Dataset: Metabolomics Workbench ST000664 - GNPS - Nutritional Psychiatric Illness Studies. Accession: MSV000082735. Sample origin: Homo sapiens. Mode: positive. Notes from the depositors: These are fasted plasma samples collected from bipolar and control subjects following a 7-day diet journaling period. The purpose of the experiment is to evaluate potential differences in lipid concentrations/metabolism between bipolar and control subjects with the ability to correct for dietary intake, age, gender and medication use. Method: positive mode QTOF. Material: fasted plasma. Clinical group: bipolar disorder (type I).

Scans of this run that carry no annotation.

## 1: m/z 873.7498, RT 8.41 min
873.7435 21
815.6953 100
184.0731 17

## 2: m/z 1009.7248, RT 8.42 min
1009.7255 24
815.6956 100
184.0735 12

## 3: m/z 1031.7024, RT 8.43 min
1031.7045 27
1014.7825 15
837.6783 100
778.6022 10
654.6054 4
611.5416 4
308.2956 4
306.2779 6

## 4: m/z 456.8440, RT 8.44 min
456.8488 19
427.8330 13
427.3260 100
426.8226 7
418.3253 26
396.9880 28
314.9857 13
295.2058 6
264.2695 11
162.9475 14

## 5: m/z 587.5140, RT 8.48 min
552.5466 21
552.5048 100
552.4694 14
314.2819 27
314.2637 16
265.2749 40
264.2650 25
195.0376 86
59.0709 7
59.0637 46

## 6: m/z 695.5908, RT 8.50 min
695.5804 100
635.4944 2
580.5323 98
579.5239 3
59.0630 11

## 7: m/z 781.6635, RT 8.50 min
781.6603 100
722.5332 4
721.5574 22
721.5190 11
721.4742 3
661.5189 3
661.4991 4
598.4870 3
184.0746 3
59.0642 7

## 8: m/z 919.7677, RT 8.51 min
919.7625 100
878.7015 6
878.6638 3
857.6665 4
837.6825 44
834.6810 6
778.6272 2
778.6047 6
184.0706 4
59.0627 4

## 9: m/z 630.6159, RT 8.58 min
630.6138 100
628.5878 1
612.6020 12
600.6027 3
282.2772 6
264.2681 37
262.2556 3
252.2680 2

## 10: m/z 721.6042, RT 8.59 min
721.6049 100
661.5050 2
622.6039 2
604.6015 7
586.5915 1
580.5322 2
321.2096 1
264.2689 1
236.2364 1
59.0633 17

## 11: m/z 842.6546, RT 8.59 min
824.7072 4
824.6765 4
784.5861 13
784.5668 4
648.6339 3
630.6058 3
195.0363 100
185.0748 6
184.0739 49
116.9684 7

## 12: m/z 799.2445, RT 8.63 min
799.2421 100
781.0740 1
605.0732 17
587.0501 4
411.0460 42
217.0168 27
184.0728 2
59.0633 10

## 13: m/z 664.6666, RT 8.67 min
664.6663 100
647.5469 4
646.6357 27
629.5538 3
629.5281 5
628.6315 2
606.6161 2
279.2861 6
278.2831 3
59.0633 15

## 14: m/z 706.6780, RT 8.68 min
706.6777 100
630.6179 5
601.5192 4
573.4862 2
547.4699 2
435.3490 2
433.3305 2
409.3293 4
407.3165 3
59.0633 14

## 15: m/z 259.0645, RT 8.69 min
259.0650 100
242.2261 2
223.1354 1
218.0318 8
217.0199 9
158.0121 22
98.9758 11
79.0614 1
71.9544 1
59.0623 2

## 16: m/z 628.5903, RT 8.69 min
628.5958 100
611.5557 5
610.6151 7
593.5472 80
523.4695 6
467.4003 6
411.3485 6
355.3239 4
341.3085 16
327.2895 18

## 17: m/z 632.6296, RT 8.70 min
632.6288 100
614.6186 21
430.3688 2
366.3767 1
284.2925 2
268.2940 2
266.2828 13
264.2623 2
263.2513 2
262.2538 2

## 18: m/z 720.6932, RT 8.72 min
720.6906 100
703.5955 1
662.6381 2
662.5128 1
644.6237 4
605.5483 2
579.5312 15
369.3480 2
184.0728 2
59.0630 7

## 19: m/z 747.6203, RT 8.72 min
747.6166 100
648.6163 2
630.6204 13
612.6105 1
433.3655 1
370.3525 2
369.3497 2
262.2527 3
184.0719 2
59.0635 11

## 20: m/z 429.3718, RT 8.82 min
429.3717 100
411.3581 6
371.0546 25
235.0718 4
205.1190 4
195.0338 10
191.1049 4
177.0923 5
165.0898 25
163.1109 4

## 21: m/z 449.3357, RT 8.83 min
449.3394 100
432.2034 4
388.9682 2
254.0840 2
195.0401 26
59.0628 71

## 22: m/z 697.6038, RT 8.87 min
697.6037 100
680.5712 10
582.5406 3
370.3539 40
369.3528 29
312.2283 3
311.2217 4
294.2143 3
293.2083 4
59.0632 19

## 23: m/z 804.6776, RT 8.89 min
804.6784 100
745.4777 2
621.4769 2
575.4980 1
184.0735 15

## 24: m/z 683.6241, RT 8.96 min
578.5206 100
577.5173 13
550.4875 8
524.4728 11
410.3349 74
409.3315 50
386.3515 12
385.3431 9
384.3181 40
383.3142 31

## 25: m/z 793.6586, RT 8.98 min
793.6674 100
752.5854 3
733.6345 3
673.6199 6
672.6216 15
608.5519 3
494.3990 5
493.3823 4
492.3765 3
59.0628 4

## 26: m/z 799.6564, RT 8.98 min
799.6548 100
695.6077 8
587.0611 2
526.4081 2
412.0555 4
411.0471 14
218.0178 1
217.0179 10
184.0730 8
59.0637 5

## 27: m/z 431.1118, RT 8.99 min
431.1160 13
237.0837 100
195.0358 69
152.9885 2
134.9784 3
116.9678 15

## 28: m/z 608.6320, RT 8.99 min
608.6283 100
606.6704 1
591.5860 1
591.3581 1
590.6200 27
414.2733 1
340.3531 9
286.3121 4
268.3014 23

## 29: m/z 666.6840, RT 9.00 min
666.6840 100
656.6356 1
648.6463 5
648.5415 1
631.5584 2
630.6338 1
608.6328 4
369.3507 14
311.2966 1
59.0630 13

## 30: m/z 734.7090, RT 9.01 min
734.7087 32
717.5958 19
601.5127 93
573.4850 34
547.4717 22
545.4481 14
489.3909 15
463.3774 43
437.3634 100
435.3442 76

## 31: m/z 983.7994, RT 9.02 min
983.7891 100
789.6232 7
789.5731 3
503.4207 17
463.3813 3
445.3642 100
429.3696 10
427.3466 3
307.2998 4
289.2890 6

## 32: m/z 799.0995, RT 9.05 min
799.0975 19
605.0737 34
587.0582 6
411.0457 100
217.0175 60

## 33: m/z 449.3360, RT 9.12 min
449.3342 100
419.3378 4
344.9035 4
254.0921 3
239.0024 3
196.0376 4
195.0385 9
116.9681 5
59.0627 94

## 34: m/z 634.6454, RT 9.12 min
634.6458 100
616.6350 23
368.3902 8
284.2944 4
268.2974 1
266.2850 18

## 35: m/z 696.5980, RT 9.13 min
696.6008 100
679.5712 16
678.6738 22
619.5043 11
591.5309 10
581.5403 33
537.4815 12
423.3448 13
397.3264 9
369.3511 70

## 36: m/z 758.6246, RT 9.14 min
741.5947 8
599.4949 5
577.5305 4
575.4986 63
485.3586 13
461.3623 4
437.3628 4
371.0514 4
184.0732 100

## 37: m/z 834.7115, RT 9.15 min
834.7068 100
817.6830 35
589.4783 20
577.5234 8
575.4958 5
563.4628 6
561.4507 25
549.4832 11
535.4343 14
523.4756 7

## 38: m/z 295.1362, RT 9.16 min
237.0833 100
195.0367 94
152.9899 3
134.9791 6
116.9686 52

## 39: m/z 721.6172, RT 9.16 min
721.6143 100
704.5245 18
622.6628 14
622.6436 25
606.5438 9
580.5380 25
538.4915 14
451.2147 11
365.3214 7
59.0647 16

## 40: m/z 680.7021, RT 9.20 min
680.6998 84
663.4513 100
620.5139 9
607.3910 21
551.3247 22
495.2668 19
383.3291 4
369.3531 21
367.3378 28
59.0632 13

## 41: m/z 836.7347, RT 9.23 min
836.7257 100
819.6942 7
591.4960 20
577.5178 4
565.4807 14
563.4632 36
549.4868 19
537.4507 21
523.4659 11
521.4515 2

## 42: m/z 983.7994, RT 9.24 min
983.7933 100
925.7501 2
503.4164 7
447.3828 2
446.3693 4
445.3658 57
430.3821 3
429.3692 93
417.3729 3
403.3542 3

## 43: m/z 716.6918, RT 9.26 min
716.6884 100
59.0636 50

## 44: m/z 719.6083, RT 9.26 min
719.6002 100
684.6384 3
684.6090 7
641.6319 13
641.6066 5
640.6641 5
640.6241 15
62.0642 3
60.0650 5
59.0634 31

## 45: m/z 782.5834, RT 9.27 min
765.6095 18
723.4892 11
599.5040 10
579.5228 67
578.5211 37
577.5134 14
551.4951 47
550.4838 24
549.4837 11
184.0734 100

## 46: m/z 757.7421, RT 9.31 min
757.7386 100
697.5846 24
696.5762 2
636.5345 2
356.2544 2
338.2435 6
337.2405 8
184.0714 1
100.1133 31
83.0878 2

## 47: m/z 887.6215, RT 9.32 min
870.7184 100
614.4820 39
613.4816 18
590.4888 21
588.4570 9
587.4561 10
578.5166 10
576.4981 14
566.4843 15
195.0364 30

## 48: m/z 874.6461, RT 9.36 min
874.6434 94
857.7144 5
680.6163 100
601.5027 2
575.4769 3
217.0179 47
59.0637 2

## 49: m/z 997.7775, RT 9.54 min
997.7773 100
503.4207 12
488.4345 3
485.4051 4
446.3751 16
445.3669 73
430.3785 10
429.3723 29
427.3544 2
403.3609 3

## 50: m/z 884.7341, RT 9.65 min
884.7322 100
867.7004 19
849.6921 2
625.5175 3
611.4690 3
601.5160 4
599.5014 4
577.5179 5
575.5004 57
573.4846 31

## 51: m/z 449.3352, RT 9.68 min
449.3344 82
431.0157 6
388.9416 14
255.0969 4
255.0907 9
253.0928 2
195.0376 37
117.9729 3
116.9679 4
59.0635 100

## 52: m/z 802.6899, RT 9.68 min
802.6868 100
784.7499 31
601.5162 23
575.4993 4
573.4858 6
507.4367 4
505.4223 8
503.4043 6
502.4960 5
264.2699 5

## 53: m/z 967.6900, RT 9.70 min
967.6819 55
950.7338 8
821.6743 5
648.5049 8
647.5186 2
646.4797 4
622.4893 8
621.4893 6
195.0361 100
116.9676 4

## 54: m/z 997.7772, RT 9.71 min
997.7855 91
921.7203 7
821.6577 4
503.4188 22
485.4060 5
446.3726 7
445.3663 100
429.3813 7
427.3586 8
195.0335 5

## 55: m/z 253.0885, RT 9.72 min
253.0910 9
195.0364 100
152.9894 3
134.9781 6
116.9690 72
114.9522 2
88.9372 2
59.0636 44

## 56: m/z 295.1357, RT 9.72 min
295.1391 3
237.0828 100
195.0364 91
152.9908 2
134.9786 8
116.9685 52

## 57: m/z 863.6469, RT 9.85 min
863.6439 100
846.7184 6
830.7076 29
604.5323 46
603.5331 18
578.5149 8
577.5198 4
576.5024 57
575.4984 25
550.4904 4

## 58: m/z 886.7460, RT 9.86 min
886.7419 100
869.7150 29
851.7028 3
613.4793 6
603.5305 3
601.5145 2
599.4998 3
577.5152 61
575.5002 87
551.4973 2

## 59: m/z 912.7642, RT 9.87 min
912.7598 100
895.7320 30
625.5181 3
615.4979 3
613.4800 5
603.5310 38
601.5155 99
599.4998 4
577.5144 3
575.5002 5

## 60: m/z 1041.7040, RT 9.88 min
1041.7075 24
997.6566 2
981.6552 2
899.7043 3
874.6814 2
873.6752 3
847.6732 100
798.6682 2
797.6654 3
195.0388 4
